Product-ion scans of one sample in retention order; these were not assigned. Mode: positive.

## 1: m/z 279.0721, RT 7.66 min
strong (>30%): 180.041 208.036
medium (5-30%): 134.035 152.041 162.026 164.044 190.024 191.079 205.075 233.068

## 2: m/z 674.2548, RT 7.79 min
strong (>30%): 235.092 332.145
medium (5-30%): 157.096 185.093 217.081 229.155 244.128 295.167 314.132 333.151

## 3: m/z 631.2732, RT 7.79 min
strong (>30%): 229.097
medium (5-30%): 183.092 184.075 188.069 211.148 230.100 241.084 258.108 276.124 283.143

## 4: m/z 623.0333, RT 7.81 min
strong (>30%): 477.989 540.006 558.017 623.032
medium (5-30%): 331.954 393.970 413.976 415.972 455.986 475.994

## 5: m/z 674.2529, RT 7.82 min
strong (>30%): 185.091 235.092 332.144
medium (5-30%): 157.096 229.156 230.124 244.129 314.134 333.149 473.280

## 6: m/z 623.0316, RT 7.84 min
strong (>30%): 477.989 540.006 558.018 623.032
medium (5-30%): 393.971 413.976 415.971 455.987 475.994 541.008

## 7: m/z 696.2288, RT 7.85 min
strong (>30%): 453.195 622.026 696.232
medium (5-30%): 229.152 230.113 244.131 274.091 354.122 567.192 694.304

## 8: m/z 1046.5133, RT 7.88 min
strong (>30%): 1046.515
medium (5-30%): 217.136 229.152 284.125 316.173 336.133 344.181 623.258 696.227 1009.333

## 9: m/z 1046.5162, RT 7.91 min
strong (>30%): 1046.515
medium (5-30%): 199.106 229.119 244.130 245.110 416.152 523.264 654.263 974.469 1044.415

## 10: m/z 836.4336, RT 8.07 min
strong (>30%): 244.128
medium (5-30%): 169.138 188.067 217.116 229.157 245.133 317.145 397.199 440.249 494.240

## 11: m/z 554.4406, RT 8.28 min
strong (>30%): 283.263 340.322
medium (5-30%): 123.118 280.141 341.326 349.115 355.080 366.345 408.213 554.448

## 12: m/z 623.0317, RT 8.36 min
strong (>30%): 477.988 540.006 558.015 623.031
medium (5-30%): 393.970 413.975 415.972 455.986 475.994 541.007

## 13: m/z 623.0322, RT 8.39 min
strong (>30%): 477.989 540.006 558.016 623.032
medium (5-30%): 331.953 393.970 413.977 415.973 455.987 475.993

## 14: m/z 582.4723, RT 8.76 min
strong (>30%): 311.295 368.350
medium (5-30%): 102.092 123.116 369.356 394.373 582.469
weak (<5%): 300.105 312.303 558.029

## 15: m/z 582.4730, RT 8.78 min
strong (>30%): 368.352
medium (5-30%): 102.089 244.128 311.292 312.296 369.356 370.357 394.374 582.476
weak (<5%): 123.115

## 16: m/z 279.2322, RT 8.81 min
strong (>30%): 224.117
medium (5-30%): 118.065 147.043 149.023 204.108 218.080 219.058 223.109 225.119 233.126

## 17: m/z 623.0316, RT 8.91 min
strong (>30%): 477.989 540.005 558.016 623.032
medium (5-30%): 393.970 413.976 415.972 455.986 475.994 541.008

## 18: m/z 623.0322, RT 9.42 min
strong (>30%): 477.989 540.006 558.016 623.031
medium (5-30%): 331.954 393.970 413.977 415.973 455.988 475.993

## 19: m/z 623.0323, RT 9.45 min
strong (>30%): 477.990 540.006 558.016 623.032
medium (5-30%): 331.952 393.969 415.974 455.988 475.994 541.010

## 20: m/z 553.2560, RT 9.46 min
strong (>30%): 550.627 553.258
medium (5-30%): 119.083 229.156 244.124 282.284 419.184 551.634
weak (<5%): 125.096 387.127

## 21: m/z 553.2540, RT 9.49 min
strong (>30%): 553.258
medium (5-30%): 233.020 245.114 281.297 355.065 373.201 419.179 550.624 551.630
weak (<5%): 225.040

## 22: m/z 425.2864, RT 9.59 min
strong (>30%): 425.287
medium (5-30%): 324.323
weak (<5%): 107.086 120.082 168.099 174.979 267.101 281.190 307.024 315.122

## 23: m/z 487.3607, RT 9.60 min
strong (>30%): 487.361
medium (5-30%): 209.057 211.029 221.137 221.185 227.023 294.212 439.170 444.348 445.345

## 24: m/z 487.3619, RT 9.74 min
strong (>30%): 444.350 487.361
medium (5-30%): 121.032 132.098 136.064 184.062 202.099 214.983 229.053 445.348

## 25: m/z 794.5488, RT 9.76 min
strong (>30%): 495.267 551.328 607.392 663.452
medium (5-30%): 132.102 439.202 496.269 552.332 608.395 664.459

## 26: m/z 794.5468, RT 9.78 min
strong (>30%): 495.267 551.328 552.332 607.395 608.393 663.457
medium (5-30%): 132.101 244.132 496.270 664.458

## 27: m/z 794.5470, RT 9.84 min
strong (>30%): 495.265 551.328 607.392 608.391 663.452
medium (5-30%): 132.100 439.204 496.267 552.331 664.459

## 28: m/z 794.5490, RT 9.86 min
strong (>30%): 495.266 551.329 552.330 607.390 608.393 663.455 664.457
medium (5-30%): 132.101 439.203 496.268

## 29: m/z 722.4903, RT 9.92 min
strong (>30%): 495.266 551.328 607.390 608.393 663.453 685.435
medium (5-30%): 439.203 496.269 552.330 664.457

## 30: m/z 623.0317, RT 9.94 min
strong (>30%): 477.989 540.006 558.017 623.032
medium (5-30%): 331.953 393.971 413.978 415.972 455.987 475.994

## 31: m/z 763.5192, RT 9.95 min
strong (>30%): 101.071
medium (5-30%): 98.072 102.070 102.091 247.111 437.198 495.274 496.270 551.327 607.389

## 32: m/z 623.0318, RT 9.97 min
strong (>30%): 477.989 540.006 558.016 623.032
medium (5-30%): 393.969 413.977 415.972 455.987 475.994 541.008

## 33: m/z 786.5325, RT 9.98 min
strong (>30%): 124.086 125.080
medium (5-30%): 495.270 551.324 552.330 607.394 608.390 663.454 664.463
weak (<5%): 124.037

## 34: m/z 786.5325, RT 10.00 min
strong (>30%): 124.087 125.083
medium (5-30%): 495.272 497.269 551.326 552.327 607.390 608.390 609.391 663.457

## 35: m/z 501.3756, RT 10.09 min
strong (>30%): 501.375
medium (5-30%): 184.074 229.095 464.350 482.376
weak (<5%): 146.066 183.093 210.046 457.210 483.360

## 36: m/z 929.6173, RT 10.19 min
strong (>30%): 929.619
medium (5-30%): 341.301 645.342 646.354
weak (<5%): 125.138 299.264 300.258 566.524 577.276 584.383

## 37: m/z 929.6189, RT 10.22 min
strong (>30%): 929.618
medium (5-30%): 300.261 341.301 342.315 355.069 566.518 645.339
weak (<5%): 115.076 428.164 567.531

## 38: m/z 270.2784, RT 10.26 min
strong (>30%): 225.158 270.278
medium (5-30%): 98.059 126.094 140.107 167.122 168.104 207.146 224.129 226.141

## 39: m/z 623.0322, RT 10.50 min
strong (>30%): 477.991 540.007 558.017 623.032
medium (5-30%): 393.970 413.977 415.972 455.987 475.995 541.010

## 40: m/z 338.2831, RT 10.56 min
strong (>30%): 338.283
medium (5-30%): 134.094 267.196
weak (<5%): 99.059 111.079 135.099 211.068 245.125 294.176 295.174

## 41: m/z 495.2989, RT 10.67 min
strong (>30%): 495.304
medium (5-30%): 120.078 136.062 149.024 234.012 282.088 289.092 307.131 320.130 367.136

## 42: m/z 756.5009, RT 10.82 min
strong (>30%): 119.085
medium (5-30%): 120.087 132.098 135.079 211.205 319.167 328.098 357.263 625.398 626.400

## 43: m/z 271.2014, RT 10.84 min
strong (>30%): 168.101 225.160 226.146
medium (5-30%): 98.061 140.105 167.116 207.148 210.115 224.124 227.145

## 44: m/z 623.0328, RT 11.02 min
strong (>30%): 475.993 477.988 540.006 558.016 623.033
medium (5-30%): 331.955 393.973 413.975 415.972 455.987

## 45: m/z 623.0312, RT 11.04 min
strong (>30%): 393.971 475.994 477.989 540.006 558.015 623.032
medium (5-30%): 351.958 413.978 415.973 455.988

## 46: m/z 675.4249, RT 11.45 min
strong (>30%): 675.426
weak (<5%): 120.082 133.067 169.060 196.123 262.257 421.156 443.209 673.468 673.509

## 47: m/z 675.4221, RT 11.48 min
strong (>30%): 675.423
medium (5-30%): 98.060 162.094 221.138 291.205 344.046 394.089 398.184
weak (<5%): 349.128 543.195

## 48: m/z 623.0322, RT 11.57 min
strong (>30%): 540.006 558.024 623.030
medium (5-30%): 393.972 413.979 415.973 455.988 475.991 477.986 541.019

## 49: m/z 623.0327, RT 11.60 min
strong (>30%): 477.989 540.006 558.016 623.033
medium (5-30%): 331.950 393.974 415.975 455.982 475.992 541.015

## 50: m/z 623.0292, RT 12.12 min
strong (>30%): 540.005 623.030
medium (5-30%): 125.988 266.989 289.940 393.973 413.972 455.984 477.991 558.015

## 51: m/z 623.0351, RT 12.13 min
strong (>30%): 475.998 540.006 558.023 623.031
medium (5-30%): 290.922 393.968 413.984 455.982 477.988 541.020

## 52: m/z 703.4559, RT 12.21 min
strong (>30%): 703.453
medium (5-30%): 118.075 226.002 293.198 298.026 345.161 434.335 495.279
weak (<5%): 186.074 209.134

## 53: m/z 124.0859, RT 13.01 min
strong (>30%): 124.086
medium (5-30%): 107.061
weak (<5%): 121.091 122.097

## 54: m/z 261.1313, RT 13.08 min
strong (>30%): 261.130
medium (5-30%): 136.078 138.101 148.087 152.055 157.067 164.104 170.062 174.108 188.073

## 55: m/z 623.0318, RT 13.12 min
strong (>30%): 477.990 540.007 558.017 623.033
medium (5-30%): 393.972 413.979 415.971 455.986 475.995 541.006

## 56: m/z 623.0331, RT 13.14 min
strong (>30%): 477.991 540.006 558.017 623.032
medium (5-30%): 393.971 413.979 415.973 455.987 475.995 541.008

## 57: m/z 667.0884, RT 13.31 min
strong (>30%): 622.029
medium (5-30%): 129.104 152.058 353.070 403.365 448.215 514.088 540.016 623.024 624.031

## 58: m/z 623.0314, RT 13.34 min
strong (>30%): 477.990 540.006 558.017 623.032
medium (5-30%): 393.969 413.976 415.973 455.987 475.994 541.009

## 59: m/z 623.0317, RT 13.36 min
strong (>30%): 477.989 540.006 558.017 623.032
medium (5-30%): 393.971 413.977 415.972 455.987 475.995 541.009

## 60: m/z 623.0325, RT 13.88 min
strong (>30%): 477.990 540.007 558.018 623.033
medium (5-30%): 393.971 413.977 415.973 455.987 475.994 541.009

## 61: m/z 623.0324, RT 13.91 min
strong (>30%): 477.990 540.006 558.017 623.031
medium (5-30%): 331.954 393.970 413.976 415.972 455.988 475.994

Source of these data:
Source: Cutibacterium acnes
Mass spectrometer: maXis
Sample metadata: time: day 10; medium: BHI broth, anaerobic; strain: KPA171202; treatment: monoculture; material: culture supernatant; extract: methanol-water (4:1)
Project: C.acnes and S.aureus BHI coculture
Tags: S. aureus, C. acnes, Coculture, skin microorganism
